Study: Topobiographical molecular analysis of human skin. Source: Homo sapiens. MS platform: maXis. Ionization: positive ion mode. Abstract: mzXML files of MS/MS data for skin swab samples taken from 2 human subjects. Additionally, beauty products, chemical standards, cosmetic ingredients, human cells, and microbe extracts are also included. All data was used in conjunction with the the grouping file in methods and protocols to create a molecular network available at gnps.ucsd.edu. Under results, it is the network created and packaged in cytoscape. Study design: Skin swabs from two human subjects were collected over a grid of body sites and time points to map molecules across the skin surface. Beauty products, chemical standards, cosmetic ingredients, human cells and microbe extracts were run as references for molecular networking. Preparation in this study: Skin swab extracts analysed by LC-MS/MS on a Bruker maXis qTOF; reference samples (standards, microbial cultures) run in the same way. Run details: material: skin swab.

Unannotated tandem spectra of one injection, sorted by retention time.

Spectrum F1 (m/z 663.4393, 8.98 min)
strong (>30%): 327.0769 383.1388 607.3903
medium (5-30%): 111.0408 147.1143 173.1270 173.1542 175.1322 201.1818 231.1942 233.0662 233.1713 251.0476 252.0466 272.1666 283.2573 307.1019 317.8144 328.0795 345.9210 359.2706 363.1908 384.1439 405.4063 439.2027 440.2059 476.6967 495.2635 496.2643 523.4012 551.3242 608.3959 621.3632 626.4464 661.1317 661.4724

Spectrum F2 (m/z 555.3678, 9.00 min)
strong (>30%): 177.0912
medium (5-30%): 102.1256 105.0311 106.0318 107.0815 107.9659 126.1009 159.1134 178.0934 179.0985 195.1424 227.1223 249.1292 257.2178 265.1789 317.9350 347.2573 419.2981 521.4055
weak (<5%): 123.0431 136.1226 141.1082 149.0992 151.1136 159.9622 182.0202 228.1181 255.0415 261.1483 345.2965 411.3486 532.2488 535.5063 538.4268 540.4291 555.3727

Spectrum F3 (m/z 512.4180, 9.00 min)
strong (>30%): 211.1325
medium (5-30%): 93.0703 101.0604 129.0538 135.0831 151.1136 157.0984 175.0153 177.0944 185.1369 193.0187 193.1226 195.1395 207.1732 211.1791 212.1302 213.1345 254.2420 265.1605 288.1584 289.2394 293.1307 311.2904 315.1661 316.1826 329.1827 330.1854 381.2795 473.3040 474.3602 493.4230 494.3685 502.8255 509.4991 510.4038 510.4690

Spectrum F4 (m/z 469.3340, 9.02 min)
strong (>30%): 175.0146
medium (5-30%): 176.0201 177.1247 193.0254 195.1380 315.1689
weak (<5%): 91.0976 98.9845 121.1024 131.0831 135.1162 141.1648 149.1266 153.0874 157.0037 158.0068 159.1143 160.1217 174.9446 175.1261 177.0175 178.1290 196.1408 239.2315 268.9323 293.2838 316.1795 329.1906 343.2574 344.2494 415.3015 450.4545 451.3757 455.3267 462.2786 467.3515

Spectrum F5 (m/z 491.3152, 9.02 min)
strong (>30%): 102.0882 165.0894 165.1278 167.0494 177.0176 196.9839 224.9223 227.1941 235.2018 244.9325 260.9459 274.1216 327.2480 337.0923 337.1569 351.0688 351.1748 365.1320 372.2435 374.7410 443.7535 449.3286 451.3453 467.3408 475.3974 488.3894 489.2990 489.3344 489.4225

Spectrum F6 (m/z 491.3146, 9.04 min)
strong (>30%): 327.2515
medium (5-30%): 328.2551 329.2570 337.1494
weak (<5%): 120.0861 127.1107 128.1115 133.0962 137.0962 159.0833 175.0197 175.1051 196.9965 203.1409 204.0657 220.1504 249.1637 263.0796 349.2375 350.2312 351.1660 352.1779 353.3472 395.3576 456.7894 488.3681

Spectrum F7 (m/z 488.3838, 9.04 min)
strong (>30%): 175.0147 327.2519
medium (5-30%): 315.1707 328.2551 329.2594 469.3435
weak (<5%): 105.0320 109.1000 127.0896 127.1119 143.0609 156.1033 157.0063 176.0181 184.1454 185.1206 193.0242 201.1396 293.2158 296.2672 316.1728 327.1577 329.1864 329.3297 330.1817 337.1508 351.1681 351.3409 365.1279 366.1315 451.3370 451.3792 452.3724 469.3822 472.3183 486.3646

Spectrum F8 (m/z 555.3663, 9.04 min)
strong (>30%): 177.0911
medium (5-30%): 105.0341 178.0917 179.0959 227.1239 313.2798 539.4211 553.4883
weak (<5%): 99.0815 106.0345 135.0715 154.1298 158.0243 166.1001 182.0899 217.1898 221.1338 241.1944 261.2190 262.2547 268.2384 270.2055 295.2210 355.2835 367.2661 372.1823 469.3201 491.3318 493.3346 522.4011 534.3930 536.4310 536.4995 540.4259 541.4111 552.4210

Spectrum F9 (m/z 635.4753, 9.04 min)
strong (>30%): 115.1089 283.2632 626.9723 632.5789 633.4242 633.4606
medium (5-30%): 117.0927 142.1137 149.0968 173.1543 175.1335 211.0939 243.1715 269.7198 272.2005 284.2680 291.2120 299.2382 299.7302 301.9095 336.7790 355.1861 365.2884 371.2431 411.3587 413.3771 414.3784 441.4448 627.4784 627.9774 631.7944 633.3885 633.5872 633.9751

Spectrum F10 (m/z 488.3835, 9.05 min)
strong (>30%): 327.2525
medium (5-30%): 175.0142 315.1710 328.2548
weak (<5%): 127.1106 143.0672 176.0180 193.0230 194.0267 329.1865 329.2575 337.1512 469.3441 470.3434

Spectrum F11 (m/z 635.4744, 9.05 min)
strong (>30%): 115.1121 117.0909 173.1546 233.1751 283.2597 626.9750 627.4738 632.5800 633.4185 633.4788 633.5847
medium (5-30%): 174.1592 211.0948 231.1879 244.1782 272.1929 289.2369 291.2048 299.2402 395.3734 429.2887 446.3163 493.3596 543.3814 627.9861 628.4869 629.9549

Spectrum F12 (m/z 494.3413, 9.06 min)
strong (>30%): 491.3241 492.3299
medium (5-30%): 109.0996 129.0877 151.1405 153.0506 175.0104 177.1221 181.0462 194.1245 195.1340 199.0636 201.1339 205.1976 221.1545 239.1504 255.1210 327.2513 329.2513 337.1524 338.1506 349.2379 350.2412 351.1694 353.1768 413.1570 449.3704 460.3913 461.3388 476.4263 491.4420

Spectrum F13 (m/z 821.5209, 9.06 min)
strong (>30%): 255.2288 277.1386 295.1834 361.2518 365.1382 366.1378 545.3717 549.3354 695.3949 817.5553 818.5885 819.5305
medium (5-30%): 95.0816 111.0777 112.0824 115.1189 130.0563 141.1176 155.1409 158.1068 175.0788 181.0986 207.0959 214.1562 221.1308 256.1985 311.0738 339.2056 339.7514 343.2675 358.8713 367.1414 414.3096 421.3564 788.5471 800.5736

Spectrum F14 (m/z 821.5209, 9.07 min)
strong (>30%): 365.1350 495.2931 695.3952 818.5790
medium (5-30%): 109.0635 117.0897 119.0859 170.1057 183.1484 186.1227 233.1724 239.1269 255.1556 289.1783 293.2156 295.2003 297.2740 301.1981 321.2331 331.3097 357.7835 366.1413 367.1416 399.3641 475.3778 523.4265 549.3228 653.5822 656.3909 696.3994 697.3904 708.4483 817.5480 817.6097 819.5194 819.6031

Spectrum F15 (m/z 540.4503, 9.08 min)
strong (>30%): 151.0754 221.1528 222.1554 239.1641
medium (5-30%): 95.0486 97.0633 98.9805 105.0666 109.0638 111.0815 113.0589 117.0725 119.0851 123.0475 145.0988 149.1307 152.0798 163.1117 164.1201 181.1220 185.1284 194.8064 195.1385 205.1121 211.0976 243.0938 250.1417 257.1826 315.2816 383.2558 397.2759 443.2887 502.4731 520.5212 537.4460 538.4321

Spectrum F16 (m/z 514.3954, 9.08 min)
strong (>30%): 175.0150 181.0475 199.0606 255.1209 315.1695
medium (5-30%): 109.0282 109.0660 110.0728 121.9736 125.0583 131.0877 135.0424 146.0992 147.1127 153.0525 161.1360 176.0203 182.0533 182.1113 195.1374 221.1337 226.9484 231.1700 254.0706 256.1248 263.1986 311.1835 367.2491 368.2332 424.3120 470.3545 473.2735 477.3946 494.4213 499.3805 514.3952

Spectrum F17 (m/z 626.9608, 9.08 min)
strong (>30%): 173.1534 298.7430 423.3616 424.3687 623.4390 624.4399 625.1235
medium (5-30%): 115.1117 168.1046 214.1474 231.1931 253.0664 289.2375 299.2456 301.7159 301.8851 313.2041 327.7569 336.7675 341.2688 350.2720 357.2083 357.7760 411.3623 497.3566 540.4073 557.4039 607.5541 618.4771 619.1173 619.4388 624.3518

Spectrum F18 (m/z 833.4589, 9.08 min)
strong (>30%): 365.1342 366.1411
medium (5-30%): 163.0724 179.1054 214.1503 231.1942 243.0939 243.1714 283.2623 301.2154 311.2949 313.3007 322.1245 337.1087 359.9535 367.1390 384.7949 473.2821 485.0498 520.3669 563.3716 579.3438 579.9230 680.5444 802.9432 829.6199 830.5931 830.6461 831.1008 831.5868
weak (<5%): 310.2676 494.3152 561.3396 718.5065 813.5695 830.3215

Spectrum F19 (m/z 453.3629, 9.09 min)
strong (>30%): 95.0819 109.1008 135.1153 137.1310 160.1216 175.0144 189.1608 191.1796 203.1788 205.1946 273.1828 393.3493 394.3530
medium (5-30%): 91.0526 105.0688 107.0842 108.9327 119.0866 121.1044 151.1468 173.1295 174.1391 175.1447 179.1752 202.9991 213.1583 239.1320 239.1500 263.1987 269.2255 303.2216 395.3481 406.3634 407.3326 437.4477 439.4293

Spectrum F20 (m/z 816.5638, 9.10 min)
strong (>30%): 111.0432 129.0549 201.1147 260.2325 327.2542 401.2191 473.3016 549.3444 652.5866 653.5876 654.5975 695.4011 799.5544 800.5658 813.6006 814.5950 814.6368
medium (5-30%): 141.1222 147.1199 179.1108 183.0542 255.1567 261.1482 261.2458 329.2466 365.1313 369.1561 379.3039 408.3578 455.2957 474.3011 495.2887 545.3704 673.4178 773.8820 801.5587

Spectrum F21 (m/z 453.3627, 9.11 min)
strong (>30%): 109.1009 137.1308 175.0146 176.1510 191.1779 203.1763 205.1944 243.2096 393.3488 394.3562
medium (5-30%): 85.9853 105.0646 133.0861 135.1176 138.1356 141.1150 144.0757 161.1292 175.1377 179.1840 189.1620 193.1955 201.1642 204.1748 205.1130 217.1939 241.2013 243.9316 259.1696 269.2241 275.1913 314.2094 329.1853 365.1227 419.3915 435.3536

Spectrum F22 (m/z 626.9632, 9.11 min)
strong (>30%): 115.1109 117.0916 173.1529 231.1958 269.7173 272.1932 278.7195 298.7392 327.7641 345.2034 411.3583 416.3041 623.4367 624.4393 624.7905 625.1323
medium (5-30%): 115.0753 116.1142 157.1248 159.1357 174.1579 175.1331 214.1565 232.1908 233.1732 270.7201 301.2149 311.2174 341.2653 356.7826 359.2610 394.8145 481.3845 554.4250 611.4498 624.5670

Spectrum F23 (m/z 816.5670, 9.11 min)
strong (>30%): 101.0618 111.0428 129.0547 135.1176 255.1962 327.2496 329.1661 473.3093 511.2496 529.2629 673.4185 695.4015 799.5609 800.5536 801.5974 813.5877
medium (5-30%): 115.1082 127.1546 135.0830 199.1790 261.2607 269.7089 273.1854 283.2787 311.2876 351.2141 401.2141 466.0093 495.2909 527.3562 528.3510 549.3356 550.3480 652.5881 655.4057 675.4177

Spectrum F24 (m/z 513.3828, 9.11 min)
strong (>30%): 175.0140
medium (5-30%): 101.0243 105.0328 107.0833 109.0988 135.1153 157.0062 159.1133 161.1385 176.0222 177.0910 181.1547 189.1631 191.1069 191.1827 193.0286 195.1408 203.1763 209.1143 210.1224 222.1786 229.0829 283.1850 297.2638 315.1718 329.1823 330.1888 377.2004 389.9444 406.7563 469.3466 470.3445 470.3887 475.3172 495.3829 511.3918

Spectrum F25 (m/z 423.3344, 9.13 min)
strong (>30%): 93.0703 120.0599 127.1120 137.1311 151.1576 158.1121 172.1447 176.1457 195.1211 232.1747 239.1485 245.1597 283.1180 284.2633 307.1517 337.1067 365.1412 374.2215 377.3293 406.3528 409.3439 421.2560 421.3171 421.3499

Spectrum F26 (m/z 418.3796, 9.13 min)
strong (>30%): 283.2617
medium (5-30%): 149.0227 150.0255 158.1017 167.0366 171.1393 214.1648 240.2319 284.2670 285.2664 327.2223 345.0229 398.3794 401.3630 402.3655
weak (<5%): 239.2316 337.0938 401.2183

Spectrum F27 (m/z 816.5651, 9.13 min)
strong (>30%): 101.0607 111.0435 129.0543 255.1926 327.2513 473.3042 529.2669 549.3422 673.4119 695.3978 799.5577 800.5507
medium (5-30%): 130.0563 201.1135 227.1311 236.1021 267.1616 328.2515 330.2430 365.1366 401.2141 402.2167 455.3105 527.3642 528.3638 530.2048 543.2721 545.2990 656.4202 674.4194 801.5703 812.5867 813.5549 813.6446 814.5604 814.6553

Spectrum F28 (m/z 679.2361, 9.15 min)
strong (>30%): 283.2624 337.1024 365.1344
medium (5-30%): 109.1009 284.2646 309.2843 338.1070 366.1378 439.2045 495.2659 659.4791 676.6157 677.4447 677.4991 677.6090
weak (<5%): 97.1123 108.0878 133.0709 166.1307 173.1557 175.1145 177.1128 189.0937 251.2044 281.2477 293.2155 295.1935 306.2533 341.1966 344.1998 367.1418 567.3994 660.5947 662.5891 663.4518 676.5099

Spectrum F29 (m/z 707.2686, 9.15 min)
strong (>30%): 365.1349
medium (5-30%): 107.0835 283.2624 309.2804 310.2835 366.1386 703.6302 704.6316 705.4954 705.5383
weak (<5%): 103.0547 105.0910 123.0828 171.1419 199.1659 205.1633 213.1302 215.1705 226.1553 228.1261 261.1289 267.1586 269.2290 299.8608 309.2353 316.7164 363.1700 385.2863 392.7880 414.3781 421.3317 424.3570 495.2349 692.4995 704.0786 705.6397

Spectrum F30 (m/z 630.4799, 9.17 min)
strong (>30%): 173.1517 231.1957 283.2615 341.2675 342.2693 613.4700
medium (5-30%): 115.1125 117.0928 175.1303 185.1348 202.1162 214.1519 215.1186 255.1945 262.1966 269.2104 272.1970 272.6981 284.2654 289.2407 298.7404 311.2174 313.2744 327.9059 343.1758 347.2761 349.2516 360.2901 411.3621 433.3542 469.3174 487.3230 488.3481 614.4692 626.9765 628.4727

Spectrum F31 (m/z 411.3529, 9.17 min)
strong (>30%): 411.3590
medium (5-30%): 111.0826 131.0863 135.1199 177.0837 177.1710 186.9808 187.0270 232.2080 237.1541 335.2805 379.2419 392.3744 393.3638 409.3440 409.7611

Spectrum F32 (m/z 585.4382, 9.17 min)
strong (>30%): 296.1946 411.3603 412.3656
medium (5-30%): 95.0834 109.0988 145.0963 151.1160 163.1435 185.1326 200.1510 213.1118 231.1760 233.1718 243.1878 245.1098 245.1690 247.1966 261.2156 263.8927 271.2653 279.2342 282.2856 283.2603 295.1872 298.7361 299.2311 310.2221 317.1652 336.1657 371.2379 540.3934 547.3855 551.4493 567.4578 580.4401 583.4579

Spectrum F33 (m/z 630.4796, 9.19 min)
strong (>30%): 283.2616 341.2670 487.3265 613.4628
medium (5-30%): 101.0590 111.0417 193.1173 214.1573 215.1290 229.0617 231.1952 233.1705 243.1775 255.1920 284.2618 288.0737 327.2524 342.2680 343.1697 344.2735 359.2773 361.2855 405.3493 423.3499 433.3549 469.3205 470.3161 473.3122 488.3187 503.4359 611.5002 614.4651 626.7764 627.4605 628.0812 628.4576

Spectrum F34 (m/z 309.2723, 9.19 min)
strong (>30%): 309.2761
medium (5-30%): 107.0855 119.0837 138.9038 139.1100 173.1321 231.2001 257.2016

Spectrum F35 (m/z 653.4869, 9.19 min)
strong (>30%): 337.1042 338.1046 361.2350 653.4958
medium (5-30%): 99.0457 111.0805 119.0848 121.0968 125.1003 139.0772 141.0915 145.0245 149.0578 151.1101 175.1391 209.1143 223.1357 263.1600 267.1582 267.2329 283.2517 285.2193 309.2736 311.2137 313.1995 314.2004 342.2807 343.2175 362.2377 371.2406 379.2451 380.2508 401.2274 421.3070 651.4207 651.5197

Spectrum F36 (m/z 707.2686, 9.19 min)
strong (>30%): 365.1340
medium (5-30%): 137.0914 237.1479 283.2640 309.2776 310.2791 366.1365 367.1402 704.4897 704.6307 705.4816 705.5450
weak (<5%): 109.1002 139.0397 141.1151 150.9962 151.0915 200.1312 205.1091 266.0544 269.7054 281.1294 306.2532 311.2874 313.3569 334.2036 355.2756 361.2312 371.2453 546.4182 580.4639 651.3727 677.4874 692.4836 703.4613 703.6266

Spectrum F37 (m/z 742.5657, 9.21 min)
strong (>30%): 262.2513 562.5169 563.5231 724.5693 725.5761
medium (5-30%): 91.0539 93.0721 94.0645 107.0690 159.1383 199.1676 221.1306 231.1457 245.2259 250.2489 251.2526 263.2544 264.2729 280.2690 291.1933 301.2221 301.7088 309.2757 448.3234 451.3560 487.3011 488.2996 544.5089 545.5040 564.5307 580.5237 581.5309 726.5712 727.5768 739.8838 740.5485

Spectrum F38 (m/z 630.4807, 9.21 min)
strong (>30%): 283.2632 341.2668 613.4634
medium (5-30%): 101.0599 111.0435 117.0874 129.0536 173.1527 215.1265 233.1692 255.1936 269.2097 284.2647 327.2468 342.2705 343.1742 343.2723 359.2790 469.3137 487.3250 488.3204 614.4747 615.4811 628.4505 628.7689 630.4886
weak (<5%): 169.1294 204.1478 243.1650 269.7217 274.2155 346.2139 347.2791 470.3163 480.4061 489.3809

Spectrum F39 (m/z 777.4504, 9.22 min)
strong (>30%): 105.0340 173.1512 177.0914 191.1607 269.7186 309.2701 333.1750 351.2127 371.0973 377.1969 378.2000 389.0733 399.1754 417.1838 418.1855 497.1576 774.5603 775.4534 775.5621
medium (5-30%): 111.0407 175.1080 221.1396 255.1651 261.1205 299.2448 365.1268 378.7813 397.2254 400.1745 426.3144 435.8316 479.2958 756.4998 757.4959 775.2486 775.6526

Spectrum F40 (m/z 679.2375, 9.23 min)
strong (>30%): 283.2634 337.1029 365.1346
medium (5-30%): 269.2454 284.2661 338.1070 361.2340 366.1418 478.3889 676.6088 677.4665 677.6018
weak (<5%): 133.1007 161.0931 169.1217 173.1557 175.1313 177.0916 183.1038 183.2103 185.0907 237.1694 249.1541 267.1485 273.1842 320.7522 326.2806 363.2507 365.0782 365.1988 379.2458 393.2925 399.1972 456.7806 675.4644 675.9619
